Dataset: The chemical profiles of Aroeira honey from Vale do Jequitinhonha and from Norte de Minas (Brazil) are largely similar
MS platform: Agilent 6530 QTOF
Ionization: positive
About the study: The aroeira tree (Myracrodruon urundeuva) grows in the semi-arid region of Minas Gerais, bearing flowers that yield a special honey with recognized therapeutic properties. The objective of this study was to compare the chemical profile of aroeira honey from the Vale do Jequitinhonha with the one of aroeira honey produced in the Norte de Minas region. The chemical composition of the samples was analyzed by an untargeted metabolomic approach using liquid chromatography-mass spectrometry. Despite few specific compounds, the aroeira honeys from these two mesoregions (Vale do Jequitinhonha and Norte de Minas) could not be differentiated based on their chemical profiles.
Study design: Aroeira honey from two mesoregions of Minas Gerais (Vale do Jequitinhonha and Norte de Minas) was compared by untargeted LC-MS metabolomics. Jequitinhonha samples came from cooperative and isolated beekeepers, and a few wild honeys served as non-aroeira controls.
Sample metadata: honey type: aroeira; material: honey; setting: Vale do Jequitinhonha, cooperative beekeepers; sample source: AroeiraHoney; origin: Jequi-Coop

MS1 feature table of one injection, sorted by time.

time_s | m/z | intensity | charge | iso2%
201 | 106.972 | 9.9e2 | - | -
201 | 132.101 | 8.7e2 | - | -
202 | 145.007 | 1.0e3 | - | -
202 | 216.938 | 9.7e2 | - | -
203 | 398.201 | 3.5e3 | 1 | -
203 | 437.130 | 3.0e3 | - | -
203 | 424.181 | 2.4e3 | - | -
203 | 333.115 | 2.3e3 | - | -
203 | 200.129 | 1.5e3 | - | -
203 | 107.049 | 1.4e3 | - | -
203 | 310.137 | 1.1e3 | - | -
203 | 128.107 | 1.0e3 | - | -
203 | 380.192 | 9.6e2 | - | -
203 | 379.123 | 9.0e2 | - | -
203 | 156.961 | 8.7e2 | - | -
203 | 347.094 | 3.3e3 | - | -
203 | 138.056 | 2.5e3 | - | -
203 | 424.178 | 2.5e3 | - | -
203 | 142.051 | 2.0e3 | - | -
203 | 329.086 | 1.8e3 | - | -
203 | 317.122 | 1.8e3 | - | -
203 | 276.092 | 1.7e3 | - | -
203 | 460.157 | 1.7e3 | - | -
203 | 506.190 | 1.6e3 | - | -
203 | 331.101 | 1.5e3 | - | -
203 | 274.133 | 1.5e3 | - | -
203 | 144.980 | 1.5e3 | - | -
203 | 509.147 | 1.4e3 | - | -
203 | 158.117 | 1.2e3 | - | -
203 | 126.948 | 1.2e3 | - | -
203 | 286.092 | 1.1e3 | - | -
203 | 300.118 | 9.3e2 | - | -
204 | 476.139 | 3.0e3 | - | -
204 | 312.115 | 2.2e3 | - | -
204 | 210.076 | 2.0e3 | - | -
204 | 303.069 | 1.5e3 | - | -
204 | 367.112 | 1.2e3 | - | -
204 | 381.084 | 1.2e3 | - | -
204 | 318.131 | 1.1e3 | - | -
204 | 164.070 | 9.7e2 | - | -
204 | 135.044 | 9.4e2 | - | -
204 | 154.051 | 9.2e2 | - | -
204 | 290.159 | 9.0e2 | - | -
204 | 235.012 | 8.9e2 | - | -
204 | 122.967 | 1.8e3 | - | -
204 | 152.984 | 1.6e3 | - | -
204 | 158.154 | 1.5e3 | - | -
204 | 142.908 | 1.0e3 | - | -
204 | 445.796 | 9.2e2 | - | -
204 | 223.064 | 8.8e2 | - | -
206 | 109.944 | 1.7e3 | - | -
206 | 125.927 | 1.2e3 | - | -
206 | 201.006 | 9.7e2 | - | -
206 | 102.128 | 1.2e3 | - | -
206 | 193.929 | 1.2e3 | - | -
206 | 126.054 | 9.2e2 | - | -
206 | 105.035 | 8.8e2 | - | -
207 | 114.061 | 1.2e3 | - | -
207 | 419.316 | 8.7e2 | - | -
207 | 144.983 | 8.8e2 | - | -
208 | 149.059 | 1.5e3 | - | -
208 | 111.045 | 1.5e3 | - | -
208 | 297.243 | 1.0e3 | - | -
208 | 382.147 | 1.3e3 | - | -
208 | 104.009 | 1.3e3 | - | -
208 | 127.072 | 1.2e3 | - | -
208 | 315.157 | 1.1e3 | - | -
208 | 180.979 | 9.1e2 | - | -
209 | 115.039 | 1.6e3 | - | -
209 | 130.992 | 1.2e3 | - | -
209 | 134.060 | 1.6e3 | - | -
209 | 279.159 | 1.4e3 | - | -
209 | 145.011 | 9.3e2 | - | -
209 | 134.942 | 8.9e2 | - | -
210 | 116.071 | 3.4e3 | - | -
210 | 152.980 | 1.5e3 | - | -
210 | 125.928 | 9.1e2 | - | -
210 | 188.881 | 8.6e2 | - | -
210 | 114.065 | 1.1e3 | - | -
210 | 238.069 | 9.0e2 | - | -
210 | 383.149 | 8.7e2 | - | -
211 | 133.927 | 1.6e3 | - | -
211 | 414.273 | 1.5e3 | - | -
211 | 174.992 | 1.3e3 | - | -
211 | 297.238 | 1.3e3 | - | -
211 | 441.802 | 1.2e3 | - | -
211 | 243.941 | 1.1e3 | - | -
211 | 114.945 | 1.0e3 | - | -
211 | 216.121 | 1.0e3 | - | -
211 | 198.930 | 8.8e2 | - | -
212 | 244.941 | 1.7e3 | - | -
212 | 273.184 | 9.0e2 | - | -
212 | 102.944 | 1.0e3 | - | -
213 | 157.009 | 1.5e3 | - | -
213 | 212.929 | 9.0e2 | - | -
213 | 186.969 | 8.7e2 | - | -
213 | 219.049 | 1.1e3 | - | -
213 | 392.288 | 1.0e3 | - | -
214 | 250.085 | 9.7e2 | - | -
215 | 218.934 | 9.4e2 | - | -
216 | 216.124 | 1.0e3 | - | -
216 | 114.949 | 8.7e2 | - | -
216 | 179.071 | 8.7e2 | - | -
217 | 175.918 | 1.5e3 | - | -
217 | 107.069 | 8.8e2 | - | -
217 | 217.107 | 1.0e3 | - | -
218 | 185.039 | 8.6e2 | - | -
218 | 383.147 | 1.0e3 | - | -
219 | 122.054 | 1.3e3 | - | -
220 | 256.082 | 1.6e3 | - | -
220 | 134.942 | 8.7e2 | - | -
220 | 110.068 | 1.8e3 | - | -
220 | 234.151 | 1.7e3 | - | -
220 | 130.992 | 1.1e3 | - | -
221 | 180.975 | 1.4e3 | - | -
221 | 250.086 | 9.2e2 | - | -
221 | 265.025 | 1.5e3 | - | -
221 | 116.930 | 1.3e3 | - | -
221 | 216.942 | 1.0e3 | - | -
221 | 156.924 | 8.6e2 | - | -
222 | 238.072 | 2.4e3 | 1 | -
222 | 140.959 | 1.6e3 | - | -
222 | 366.113 | 9.0e2 | - | -
222 | 154.974 | 8.9e2 | - | -
223 | 130.050 | 2.4e3 | - | -
223 | 140.957 | 2.1e3 | - | -
223 | 133.928 | 1.5e3 | - | -
223 | 112.956 | 1.4e3 | - | -
223 | 168.953 | 9.0e2 | - | -
223 | 114.063 | 9.4e2 | - | -
224 | 157.008 | 1.3e3 | - | -
224 | 353.307 | 1.0e3 | - | -
224 | 122.097 | 2.9e3 | - | -
224 | 122.966 | 1.8e3 | - | -
224 | 125.928 | 1.5e3 | - | -
225 | 109.944 | 2.4e3 | - | -
225 | 175.920 | 1.3e3 | - | -
225 | 234.148 | 1.1e3 | - | -
225 | 105.036 | 1.1e3 | - | -
225 | 107.070 | 1.0e3 | - | -
225 | 179.071 | 1.2e3 | - | -
225 | 106.974 | 1.1e3 | - | -
225 | 114.950 | 9.9e2 | - | -
225 | 273.182 | 9.4e2 | - | -
225 | 232.073 | 9.3e2 | - | -
225 | 271.265 | 9.0e2 | - | -
226 | 219.047 | 1.3e3 | - | -
226 | 142.906 | 1.0e3 | - | -
226 | 245.080 | 9.8e2 | - | -
226 | 137.045 | 1.7e3 | - | -
226 | 141.003 | 1.4e3 | - | -
226 | 325.274 | 1.0e3 | - | -
226 | 198.930 | 9.6e2 | - | -
227 | 441.298 | 1.1e3 | - | -
227 | 137.047 | 1.4e3 | - | -
227 | 193.929 | 1.3e3 | - | -
228 | 141.959 | 1.0e3 | - | -
229 | 142.949 | 9.1e2 | - | -
230 | 116.071 | 1.8e3 | - | -
230 | 152.982 | 1.4e3 | - | -
230 | 145.006 | 9.3e2 | - | -
230 | 265.024 | 1.7e3 | - | -
230 | 273.186 | 1.3e3 | - | -
230 | 254.995 | 9.9e2 | - | -
231 | 109.944 | 2.3e3 | - | -
231 | 134.893 | 1.7e3 | - | -
231 | 102.128 | 1.2e3 | - | -
231 | 353.301 | 1.2e3 | - | -
231 | 241.028 | 9.7e2 | - | -
232 | 244.941 | 1.7e3 | - | -
232 | 114.066 | 1.2e3 | - | -
232 | 109.101 | 1.1e3 | - | -
232 | 314.089 | 1.0e3 | - | -
232 | 174.993 | 9.1e2 | - | -
232 | 122.096 | 1.8e3 | - | -
232 | 125.928 | 1.2e3 | - | -
232 | 106.973 | 9.2e2 | - | -
233 | 271.262 | 1.1e3 | - | -
233 | 303.148 | 1.0e3 | - | -
233 | 255.271 | 9.7e2 | - | -
233 | 127.075 | 1.2e3 | - | -
233 | 392.288 | 8.7e2 | - | -
234 | 393.298 | 2.1e3 | - | -
234 | 329.173 | 2.0e3 | - | -
234 | 135.080 | 1.0e3 | - | -
234 | 261.041 | 8.9e2 | - | -
234 | 129.056 | 1.0e3 | - | -
235 | 371.313 | 9.4e2 | - | -
235 | 141.000 | 9.8e2 | - | -
235 | 250.085 | 9.7e2 | - | -
235 | 144.102 | 9.6e2 | - | -
235 | 309.126 | 8.7e2 | - | -
236 | 140.957 | 2.2e3 | - | -
236 | 144.980 | 8.8e2 | - | -
236 | 141.003 | 1.3e3 | - | -
238 | 137.045 | 1.0e3 | - | -
239 | 112.955 | 1.6e3 | - | -
239 | 175.918 | 1.2e3 | - | -
239 | 122.055 | 1.1e3 | - | -
239 | 445.795 | 1.1e3 | - | -
